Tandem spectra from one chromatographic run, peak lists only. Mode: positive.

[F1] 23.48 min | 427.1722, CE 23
```
427.1733 : 100
160.9968 : 27
147.1814 : 24
249.9921 : 23
58.9177 : 21
```

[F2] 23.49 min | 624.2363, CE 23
```
219.0044 : 100
574.7631 : 95
555.8751 : 86
89.9310 : 85
129.0993 : 85
263.0321 : 84
126.0621 : 81
237.8567 : 80
179.0462 : 78
228.9660 : 78
210.9776 : 76
315.9247 : 74
```

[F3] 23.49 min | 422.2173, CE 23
```
375.2461 : 100
78.1021 : 96
135.8790 : 92
352.3302 : 89
139.0837 : 89
79.0641 : 87
68.9180 : 86
162.1376 : 81
```

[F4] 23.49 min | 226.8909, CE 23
```
202.0896 : 100
226.8919 : 55
78.0758 : 46
115.9349 : 45
```

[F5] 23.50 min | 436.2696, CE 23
```
80.9428 : 100
104.0668 : 100
61.0869 : 91
209.1313 : 84
```

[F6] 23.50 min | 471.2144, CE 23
```
471.2151 : 100
228.9717 : 38
60.9448 : 17
94.9425 : 15
```

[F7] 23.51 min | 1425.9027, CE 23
```
713.0761 : 100
348.9569 : 96
1281.0981 : 91
688.3610 : 85
204.0108 : 84
247.1387 : 83
234.0857 : 83
863.8132 : 82
185.8716 : 74
285.0598 : 70
```

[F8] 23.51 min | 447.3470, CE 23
```
228.9635 : 100
202.0894 : 43
228.9761 : 35
429.1447 : 35
325.6820 : 28
50.9269 : 28
```

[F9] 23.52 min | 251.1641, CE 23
```
251.1642 : 100
135.0805 : 71
228.9597 : 50
228.9744 : 48
75.0441 : 47
202.0893 : 36
50.9364 : 26
166.2162 : 22
120.9271 : 21
```

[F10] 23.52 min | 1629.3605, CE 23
```
225.5664 : 100
259.8513 : 89
1100.8726 : 86
219.9010 : 81
512.6938 : 80
241.5534 : 79
177.4435 : 78
165.0087 : 77
153.5483 : 75
161.9123 : 74
1066.7307 : 73
```

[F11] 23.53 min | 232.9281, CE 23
```
228.9654 : 100
132.0338 : 82
153.1923 : 81
214.9166 : 74
80.1115 : 72
78.9691 : 71
88.9784 : 71
```

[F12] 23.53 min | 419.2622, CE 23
```
182.2254 : 100
169.9338 : 95
164.8915 : 93
69.8976 : 87
159.1383 : 81
```

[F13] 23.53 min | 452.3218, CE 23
```
70.9147 : 100
75.9646 : 84
126.0339 : 81
134.9234 : 75
```

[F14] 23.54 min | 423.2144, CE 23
```
423.2139 : 100
228.9657 : 16
276.1500 : 6
162.8403 : 6
```

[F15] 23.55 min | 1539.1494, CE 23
```
202.0777 : 100
208.9205 : 22
184.7685 : 21
392.5517 : 21
294.8101 : 20
862.6902 : 20
348.9989 : 20
283.0816 : 20
643.1823 : 18
```

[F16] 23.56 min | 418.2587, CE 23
```
202.0776 : 100
228.9678 : 30
80.9825 : 29
248.0509 : 28
204.8324 : 21
```

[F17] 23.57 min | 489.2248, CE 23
```
489.2249 : 100
202.0776 : 31
438.1228 : 6
72.9952 : 6
88.9783 : 6
165.8010 : 5
203.9938 : 5
155.8971 : 5
138.9982 : 5
233.2245 : 5
```

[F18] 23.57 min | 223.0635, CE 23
```
223.0639 : 100
202.0780 : 77
184.9186 : 25
156.0313 : 21
```

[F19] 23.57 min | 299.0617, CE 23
```
202.0777 : 100
225.1273 : 31
69.0234 : 19
125.9357 : 16
97.8973 : 16
268.7714 : 15
100.0170 : 14
```

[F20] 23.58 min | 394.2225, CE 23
```
202.0778 : 100
88.9786 : 21
165.9810 : 19
119.9797 : 16
124.9069 : 16
74.9193 : 16
```

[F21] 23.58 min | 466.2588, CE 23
```
202.0780 : 100
228.9671 : 38
316.5898 : 20
78.6856 : 19
82.4537 : 19
157.9055 : 18
82.1428 : 18
65.3162 : 18
111.5752 : 16
83.1905 : 16
```

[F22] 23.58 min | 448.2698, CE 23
```
202.0780 : 100
213.9481 : 21
409.6525 : 20
201.0574 : 20
```

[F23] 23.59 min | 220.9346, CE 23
```
202.0775 : 100
90.9769 : 68
84.0519 : 18
77.8766 : 17
64.0332 : 14
```

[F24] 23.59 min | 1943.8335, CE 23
```
202.0776 : 100
1752.9160 : 31
1072.5197 : 26
474.5076 : 25
158.4593 : 25
563.3322 : 24
975.2062 : 23
733.6115 : 23
1703.2307 : 23
```

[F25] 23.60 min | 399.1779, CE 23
```
399.1776 : 100
271.2814 : 3
228.9684 : 2
311.9897 : 2
129.8645 : 2
256.2538 : 2
170.8122 : 2
```

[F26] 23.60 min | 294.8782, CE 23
```
164.9208 : 100
228.9701 : 100
133.0734 : 99
124.9888 : 92
216.7986 : 88
59.0308 : 87
78.0367 : 85
52.0482 : 84
171.9440 : 84
282.8343 : 83
```

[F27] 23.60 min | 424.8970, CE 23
```
193.1717 : 100
127.8255 : 99
229.8678 : 96
104.8641 : 92
348.7711 : 88
118.0798 : 85
50.0087 : 84
```

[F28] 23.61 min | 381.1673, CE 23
```
381.1668 : 100
228.9608 : 8
296.9786 : 6
225.9290 : 6
```

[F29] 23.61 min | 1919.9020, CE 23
```
325.8839 : 100
470.2855 : 98
1586.5277 : 97
420.0901 : 91
305.3044 : 77
712.2202 : 77
264.9998 : 73
189.7605 : 70
```

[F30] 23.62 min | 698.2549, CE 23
```
202.0893 : 100
336.7302 : 56
509.9576 : 51
432.4529 : 48
246.0214 : 47
358.4389 : 46
228.8101 : 46
254.8804 : 44
463.4437 : 44
536.5781 : 43
```

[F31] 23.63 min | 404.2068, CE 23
```
390.0713 : 100
296.3261 : 97
207.0697 : 95
87.9190 : 88
```

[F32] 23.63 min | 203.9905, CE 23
```
203.9905 : 100
58.0693 : 18
```

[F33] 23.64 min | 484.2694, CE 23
```
484.2753 : 100
174.8362 : 33
408.1468 : 31
74.0105 : 31
265.7563 : 30
306.9344 : 29
64.9053 : 27
209.0446 : 27
280.2864 : 27
331.0262 : 26
146.1263 : 26
90.0547 : 26
86.0820 : 25
```

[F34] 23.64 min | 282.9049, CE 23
```
202.0894 : 100
228.9673 : 75
251.2669 : 53
69.9025 : 46
125.0384 : 45
```

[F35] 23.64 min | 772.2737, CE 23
```
202.0894 : 100
369.1228 : 70
284.8554 : 60
702.9038 : 59
210.1634 : 57
461.9696 : 57
501.9442 : 56
208.8034 : 55
668.8353 : 54
```

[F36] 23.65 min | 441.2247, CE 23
```
441.2245 : 100
58.9716 : 3
253.0508 : 3
119.9275 : 3
```

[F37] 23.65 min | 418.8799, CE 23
```
85.0986 : 100
237.1479 : 82
170.0094 : 78
326.9091 : 73
330.1233 : 71
```

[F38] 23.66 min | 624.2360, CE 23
```
335.1316 : 100
273.7149 : 96
368.0461 : 95
493.5820 : 95
307.0873 : 92
94.9182 : 87
```

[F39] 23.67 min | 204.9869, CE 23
```
204.9874 : 100
176.8935 : 23
88.9783 : 22
48.9594 : 15
```

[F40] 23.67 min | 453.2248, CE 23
```
453.2252 : 100
202.1836 : 33
157.9569 : 32
321.8803 : 32
300.0910 : 30
378.8414 : 29
371.8100 : 28
114.1392 : 28
```

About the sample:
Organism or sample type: Homo sapiens
Instrument: Thermo Orbitrap Exploris 240
Treatment: HCMV infection (TB40/E-GFP)
Material: cultured fibroblast cells
Strain: HFF-hTERT fibroblasts
Time: 48 hours post infection
Sample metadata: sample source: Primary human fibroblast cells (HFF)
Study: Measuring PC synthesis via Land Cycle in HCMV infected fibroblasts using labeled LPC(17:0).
